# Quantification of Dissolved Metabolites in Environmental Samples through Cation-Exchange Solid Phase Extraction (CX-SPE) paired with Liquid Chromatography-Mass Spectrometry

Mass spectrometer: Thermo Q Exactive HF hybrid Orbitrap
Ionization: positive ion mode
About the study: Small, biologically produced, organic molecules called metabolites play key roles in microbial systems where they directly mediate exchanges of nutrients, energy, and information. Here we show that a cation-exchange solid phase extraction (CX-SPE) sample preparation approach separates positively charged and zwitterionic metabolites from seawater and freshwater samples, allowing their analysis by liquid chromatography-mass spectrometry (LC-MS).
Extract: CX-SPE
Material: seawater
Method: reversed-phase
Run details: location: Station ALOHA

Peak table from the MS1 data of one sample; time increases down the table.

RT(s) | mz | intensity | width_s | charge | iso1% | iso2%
44 | 259.093 | 1.9e5 | 4 | - | - | -
44 | 218.102 | 1.9e5 | 6 | - | - | -
44 | 152.141 | 1.4e5 | 2 | - | - | -
44 | 289.158 | 1.2e5 | 2 | - | - | -
44 | 119.086 | 1.1e5 | 4 | - | - | -
44 | 107.086 | 1.0e5 | 11 | - | - | -
44 | 291.119 | 1.0e5 | 4 | - | - | -
44 | 213.925 | 1.0e5 | 2 | - | - | -
44 | 213.277 | 7.9e4 | 3 | - | - | -
44 | 190.107 | 3.8e5 | 6 | - | - | -
44 | 114.067 | 3.1e5 | 6 | - | - | -
44 | 174.076 | 2.2e5 | 5 | - | - | -
44 | 119.961 | 2.0e5 | 5 | - | - | -
44 | 158.056 | 1.6e5 | 3 | - | - | -
44 | 271.104 | 1.5e5 | 6 | - | - | -
44 | 137.988 | 1.4e5 | 2 | - | - | -
44 | 137.971 | 1.4e5 | 6 | - | - | -
44 | 261.981 | 1.4e5 | 3 | - | - | -
44 | 128.057 | 1.4e5 | 2 | - | - | -
44 | 271.038 | 1.1e5 | 3 | - | - | -
44 | 129.091 | 1.1e5 | 4 | - | - | -
44 | 289.103 | 1.0e5 | 4 | - | - | -
44 | 257.077 | 9.4e4 | 2 | - | - | -
44 | 257.970 | 8.6e4 | 2 | - | - | -
45 | 204.123 | 5.2e5 | 5 | - | - | -
45 | 143.082 | 4.7e5 | 4 | - | - | -
45 | 186.956 | 3.3e5 | 3 | - | - | -
45 | 250.129 | 3.1e5 | 4 | - | - | -
45 | 285.119 | 2.8e5 | 3 | - | - | -
45 | 133.052 | 2.3e5 | 3 | - | - | -
45 | 157.061 | 2.1e5 | 7 | - | - | -
45 | 243.098 | 2.1e5 | 5 | - | - | -
45 | 273.108 | 2.0e5 | 5 | - | - | -
45 | 217.572 | 1.9e5 | 5 | - | - | -
45 | 307.150 | 1.7e5 | 4 | - | - | -
45 | 171.076 | 1.6e5 | 6 | - | - | -
45 | 202.082 | 1.6e5 | 5 | - | - | -
45 | 185.006 | 1.2e5 | 4 | - | - | -
45 | 201.976 | 1.2e5 | 6 | - | - | -
45 | 273.054 | 1.1e5 | 4 | - | - | -
45 | 95.086 | 1.1e5 | 7 | - | - | -
45 | 259.104 | 9.9e4 | 3 | - | - | -
45 | 229.093 | 9.8e4 | 3 | - | - | -
45 | 303.119 | 9.4e4 | 2 | - | - | -
45 | 223.064 | 8.8e4 | 2 | - | - | -
45 | 273.119 | 8.3e4 | 2 | - | - | -
45 | 187.006 | 4.8e5 | 4 | - | - | -
45 | 173.092 | 4.5e5 | 5 | - | - | -
45 | 98.090 | 3.4e5 | 1 | - | - | -
45 | 244.093 | 2.2e5 | 5 | - | - | -
45 | 258.108 | 2.1e5 | 4 | - | - | -
45 | 160.061 | 1.9e5 | 3 | - | - | -
45 | 277.140 | 1.8e5 | 5 | - | - | -
45 | 289.139 | 1.7e5 | 5 | - | - | -
45 | 214.017 | 1.7e5 | 3 | - | - | -
45 | 255.021 | 1.6e5 | 6 | - | - | -
45 | 200.103 | 1.5e5 | 5 | - | - | -
45 | 298.091 | 1.4e5 | 4 | - | - | -
45 | 284.124 | 1.3e5 | 2 | - | - | -
45 | 262.129 | 1.3e5 | 6 | - | - | -
45 | 260.088 | 1.3e5 | 4 | - | - | -
45 | 301.103 | 1.1e5 | 5 | - | - | -
45 | 304.150 | 1.1e5 | 3 | - | - | -
45 | 163.001 | 1.1e5 | 3 | - | - | -
45 | 145.061 | 1.0e5 | 5 | - | - | -
45 | 241.082 | 1.0e5 | 2 | - | - | -
45 | 271.092 | 1.0e5 | 2 | - | - | -
45 | 179.064 | 1.0e5 | 12 | - | - | -
45 | 137.130 | 9.5e4 | 2 | - | - | -
45 | 286.103 | 9.2e4 | 4 | - | - | -
45 | 199.071 | 8.8e4 | 6 | - | - | -
45 | 304.104 | 5.1e5 | 3 | - | - | -
45 | 130.086 | 5.0e5 | 6 | - | - | -
45 | 131.082 | 4.2e5 | 3 | - | - | -
45 | 217.118 | 3.9e5 | 4 | - | - | -
45 | 245.113 | 3.3e5 | 6 | - | - | -
45 | 138.137 | 3.1e5 | 4 | - | - | -
45 | 213.123 | 2.8e5 | 2 | - | - | -
45 | 187.108 | 2.2e5 | 5 | - | - | -
45 | 215.102 | 2.0e5 | 8 | - | - | -
45 | 275.124 | 1.9e5 | 6 | - | - | -
45 | 249.054 | 1.6e5 | 3 | - | - | -
45 | 272.124 | 1.6e5 | 3 | - | - | -
45 | 180.380 | 1.6e5 | 5 | - | - | -
45 | 200.092 | 1.6e5 | 8 | - | - | -
45 | 270.108 | 1.6e5 | 5 | - | - | -
45 | 181.646 | 1.5e5 | 4 | - | - | -
45 | 255.098 | 1.4e5 | 5 | - | - | -
45 | 242.113 | 1.4e5 | 5 | - | - | -
45 | 186.076 | 1.3e5 | 8 | - | - | -
45 | 285.108 | 1.2e5 | 6 | - | - | -
45 | 272.088 | 1.1e5 | 2 | - | - | -
45 | 230.102 | 1.1e5 | 7 | - | - | -
45 | 230.077 | 1.1e5 | 4 | - | - | -
45 | 244.129 | 1.1e5 | 5 | - | - | -
45 | 171.088 | 1.1e5 | 2 | - | - | -
45 | 109.102 | 1.0e5 | 4 | - | - | -
45 | 202.071 | 9.0e4 | 4 | - | - | -
45 | 131.045 | 8.7e4 | 4 | - | - | -
46 | 119.992 | 3.1e5 | 4 | - | - | -
46 | 239.095 | 2.9e5 | 6 | - | - | -
46 | 192.123 | 2.5e5 | 7 | - | - | -
46 | 174.112 | 1.9e5 | 6 | - | - | -
46 | 257.113 | 1.9e5 | 6 | - | - | -
46 | 222.134 | 1.7e5 | 4 | - | - | -
46 | 210.076 | 1.6e5 | 5 | - | - | -
46 | 259.129 | 1.5e5 | 7 | - | - | -
46 | 110.522 | 1.5e5 | 2 | - | - | -
46 | 269.169 | 1.4e5 | 2 | - | - | -
46 | 230.114 | 1.4e5 | 7 | - | - | -
46 | 156.991 | 1.4e5 | 6 | - | - | -
46 | 288.119 | 1.3e5 | 3 | - | - | -
46 | 324.165 | 1.3e5 | 6 | - | - | -
46 | 243.109 | 1.2e5 | 4 | - | - | -
46 | 274.140 | 1.2e5 | 6 | - | - | -
46 | 115.076 | 1.2e5 | 12 | - | - | -
46 | 258.153 | 1.0e5 | 2 | - | - | -
46 | 137.060 | 9.4e4 | 9 | - | - | -
46 | 302.135 | 9.1e4 | 2 | - | - | -
46 | 271.129 | 8.6e4 | 3 | - | - | -
46 | 185.092 | 3.1e5 | 6 | - | - | -
46 | 159.030 | 2.9e5 | 139 | - | - | -
46 | 136.018 | 2.9e5 | 3 | - | - | -
46 | 222.508 | 2.8e5 | 3 | - | - | -
46 | 99.513 | 2.5e5 | 9 | - | - | -
46 | 93.138 | 2.1e5 | 3 | - | - | -
46 | 142.004 | 1.9e5 | 70 | - | - | -
46 | 104.107 | 1.7e5 | 4 | - | - | -
46 | 287.124 | 1.6e5 | 6 | - | - | -
46 | 265.173 | 1.5e5 | 1 | - | - | -
46 | 170.973 | 1.4e5 | 11 | - | - | -
46 | 244.118 | 1.2e5 | 5 | - | - | -
46 | 177.033 | 1.2e5 | 2 | - | - | -
46 | 153.055 | 1.2e5 | 17 | - | - | -
46 | 190.071 | 1.2e5 | 5 | - | - | -
46 | 184.060 | 1.2e5 | 2 | - | - | -
46 | 260.113 | 1.1e5 | 7 | - | - | -
46 | 352.027 | 1.0e5 | 3 | - | - | -
46 | 264.144 | 9.5e4 | 7 | - | - | -
46 | 159.055 | 9.4e4 | 12 | - | - | -
46 | 416.216 | 8.7e4 | 3 | - | - | -
46 | 111.021 | 3.8e5 | 6 | - | - | -
46 | 264.167 | 3.6e5 | 2 | - | - | -
46 | 175.108 | 2.9e5 | 6 | - | - | -
46 | 133.097 | 2.6e5 | 3 | - | - | -
46 | 163.133 | 2.4e5 | 31 | - | - | -
46 | 165.988 | 2.4e5 | 4 | - | - | -
46 | 274.148 | 2.2e5 | 2 | - | - | -
46 | 246.134 | 2.1e5 | 3 | - | - | -
46 | 189.123 | 2.0e5 | 3 | - | - | -
46 | 225.087 | 1.7e5 | 3 | - | - | -
46 | 274.038 | 1.6e5 | 6 | - | - | -
46 | 318.059 | 1.6e5 | 3 | - | - | -
46 | 274.103 | 1.6e5 | 4 | - | - | -
46 | 115.051 | 1.5e5 | 7 | - | - | -
46 | 141.051 | 1.3e5 | 6 | - | - | -
46 | 170.081 | 1.3e5 | 6 | - | - | -
46 | 152.017 | 1.3e5 | 12 | - | - | -
46 | 115.948 | 1.2e5 | 4 | - | - | -
46 | 240.098 | 1.1e5 | 3 | - | - | -
46 | 246.097 | 1.0e5 | 7 | - | - | -
46 | 211.071 | 1.0e5 | 6 | - | - | -
47 | 147.031 | 3.5e5 | 8 | - | - | -
47 | 100.937 | 3.0e5 | 4 | - | - | -
47 | 179.005 | 2.8e5 | 4 | - | - | -
47 | 172.097 | 2.7e5 | 3 | - | - | -
47 | 164.062 | 2.2e5 | 1 | - | - | -
47 | 210.019 | 2.0e5 | 4 | - | - | -
47 | 356.059 | 1.6e5 | 5 | - | - | -
47 | 112.018 | 1.5e5 | 8 | - | - | -
47 | 199.029 | 1.5e5 | 9 | - | - | -
47 | 219.134 | 1.5e5 | 7 | - | - | -
47 | 163.108 | 1.4e5 | 2 | - | - | -
47 | 228.098 | 1.4e5 | 6 | - | - | -
47 | 112.040 | 1.3e5 | 4 | - | - | -
47 | 198.076 | 1.2e5 | 6 | - | - | -
47 | 187.003 | 1.1e5 | 2 | - | - | -
47 | 125.002 | 1.0e5 | 6 | - | - | -
47 | 153.066 | 9.4e4 | 5 | - | - | -
47 | 102.013 | 4.5e5 | 3 | - | - | -
47 | 146.118 | 3.7e5 | 3 | - | - | -
47 | 135.044 | 2.8e5 | 4 | - | - | -
47 | 165.994 | 2.6e5 | 6 | - | - | -
47 | 102.536 | 2.5e5 | 7 | - | - | -
47 | 339.069 | 2.5e5 | 8 | - | - | -
47 | 122.547 | 2.5e5 | 5 | - | - | -
47 | 174.953 | 2.1e5 | 6 | - | - | -
47 | 161.012 | 2.0e5 | 4 | - | - | -
47 | 168.066 | 1.9e5 | 6 | - | - | -
47 | 147.047 | 1.8e5 | 4 | - | - | -
47 | 171.035 | 1.7e5 | 4 | - | - | -
47 | 140.071 | 1.5e5 | 6 | - | - | -
47 | 156.984 | 1.4e5 | 4 | - | - | -
47 | 131.930 | 1.4e5 | 8 | - | - | -
47 | 172.072 | 1.4e5 | 5 | - | - | -
47 | 104.031 | 1.3e5 | 4 | - | - | -
47 | 218.967 | 1.2e5 | 1 | - | - | -
47 | 142.034 | 1.1e5 | 3 | - | - | -
47 | 193.029 | 1.0e5 | 2 | - | - | -
47 | 194.975 | 9.8e4 | 6 | - | - | -
